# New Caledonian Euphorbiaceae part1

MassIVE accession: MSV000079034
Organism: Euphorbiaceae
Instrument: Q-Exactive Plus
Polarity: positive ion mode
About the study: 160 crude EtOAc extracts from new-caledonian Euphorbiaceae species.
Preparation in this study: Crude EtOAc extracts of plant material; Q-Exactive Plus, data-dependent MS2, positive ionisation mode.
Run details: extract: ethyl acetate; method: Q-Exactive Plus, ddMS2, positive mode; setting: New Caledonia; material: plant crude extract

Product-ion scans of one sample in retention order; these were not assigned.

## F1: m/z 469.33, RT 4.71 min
283.205 <100> 451.321 <51> 95.086 <40> 133.101 <34>
147.116 <33> 105.034 <31> 119.086 <31> 173.132 <31>
121.101 <31> 107.086 <30> 159.117 <29> 71.086 <28>
109.101 <28> 145.101 <26> 135.117 <26> 187.148 <25>
161.133 <25> 189.164 <24> 199.148 <23> 93.070 <22>
171.117 <22> 215.143 <22> 149.132 <21> 433.308 <17>
106.037 <11> 81.070 <10> 175.148 <10> 197.132 <10>

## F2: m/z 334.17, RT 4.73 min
165.091 <100> 195.101 <55> 151.075 <54> 150.067 <28>
180.078 <27> 166.094 <16> 196.105 <10> 181.085 <9>
152.079 <8> 165.054 <5> 133.065 <5> 105.070 <5>
135.080 <4> 164.083 <4> 134.073 <2> 182.089 <2>
167.070 <1> 135.044 <1> 163.075 <1> 79.055 <1>

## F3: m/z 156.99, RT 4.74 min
115.964 <100> 125.003 <44> 106.992 <30> 74.938 <29>
133.975 <22> 97.008 <14> 92.948 <10> 78.997 <5>
113.964 <3> 110.072 <3> 72.938 <3> 126.955 <3>
114.966 <2> 63.888 <2> 53.940 <2> 116.961 <2>
156.990 <2> 116.972 <1> 73.938 <1> 142.077 <1>
133.950 <1> 102.092 <1>

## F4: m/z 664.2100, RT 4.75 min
664.207 <100> 645.191 <5> 646.191 <4> 477.111 <3>
114.092 <3> 632.188 <2> 54.023 <2> 171.813 <2>

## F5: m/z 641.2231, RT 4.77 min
485.159 <100> 563.190 <90> 531.163 <64> 503.169 <62>
545.179 <56> 393.097 <50> 453.133 <39> 471.143 <35>
513.152 <28> 439.101 <19> 419.110 <18> 564.189 <16>
486.159 <16> 163.038 <15> 119.049 <14> 379.079 <14>
179.070 <9> 377.102 <9> 455.137 <8> 504.168 <8>
581.197 <7> 546.183 <7> 481.128 <7> 549.171 <7>
532.165 <7> 125.059 <6> 258.090 <6> 395.109 <6>

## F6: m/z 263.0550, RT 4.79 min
248.031 <100> 263.054 <83> 230.020 <17> 174.031 <16>
233.008 <13> 220.036 <12> 249.035 <8> 192.041 <7>
190.025 <6> 205.012 <5> 166.049 <3> 123.044 <3>
163.075 <1> 219.028 <1> 175.036 <1>

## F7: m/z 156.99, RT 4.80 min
115.964 <100> 125.002 <46> 74.938 <30> 106.992 <29>
133.974 <22> 97.008 <13> 92.948 <11> 78.997 <5>
126.956 <3> 110.071 <3> 113.964 <2> 72.937 <2>
53.940 <2> 114.967 <2> 116.972 <2> 156.990 <1>
64.037 <1> 133.951 <1> 116.962 <1> 144.966 <1>
90.948 <1>

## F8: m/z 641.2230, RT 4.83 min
563.190 <100> 503.170 <72> 485.159 <48> 545.181 <37>
407.111 <23> 471.143 <22> 393.095 <19> 531.162 <18>
513.152 <17> 453.128 <15> 564.193 <15> 165.055 <12>
504.175 <10> 549.175 <10> 546.183 <8> 457.163 <8>
443.148 <7> 486.163 <7> 489.155 <6> 377.101 <6>
379.080 <6> 71.050 <5> 581.198 <5> 425.132 <5>
499.139 <5> 481.127 <5> 517.183 <5> 408.112 <4>

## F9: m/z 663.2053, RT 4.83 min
663.204 <100> 64.067 <22> 64.063 <10> 493.111 <4>
294.223 <3> 463.125 <3> 417.207 <3> 251.152 <3>
95.085 <2> 104.985 <2>

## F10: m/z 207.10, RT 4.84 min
115.964 <100> 189.091 <46> 161.096 <32> 133.974 <29>
184.969 <16> 207.101 <14> 184.001 <4> 116.971 <4>
179.106 <4> 133.101 <3> 174.985 <3> 190.094 <2>
119.086 <2> 162.099 <2> 149.096 <2> 147.117 <1>
165.990 <1> 161.133 <1> 95.086 <1> 105.070 <1>
81.070 <1> 123.117 <1> 156.991 <1> 107.086 <1>
147.081 <1>

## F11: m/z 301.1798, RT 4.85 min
301.180 <100> 149.060 <26> 171.080 <18> 147.117 <9>
283.169 <9> 215.106 <7> 189.091 <5> 121.101 <5>
163.075 <5> 203.107 <4> 229.122 <4> 175.075 <3>
227.106 <3> 83.086 <3> 107.086 <3> 185.096 <3>
109.101 <3> 283.205 <2> 147.080 <2> 119.086 <2>
69.070 <2> 197.097 <2> 95.086 <2> 55.055 <2>
111.081 <2> 145.101 <2> 173.096 <2> 135.117 <2>

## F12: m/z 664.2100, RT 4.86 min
664.209 <100> 493.112 <21> 494.115 <7> 113.100 <4>
83.010 <3> 221.938 <3> 112.898 <3>
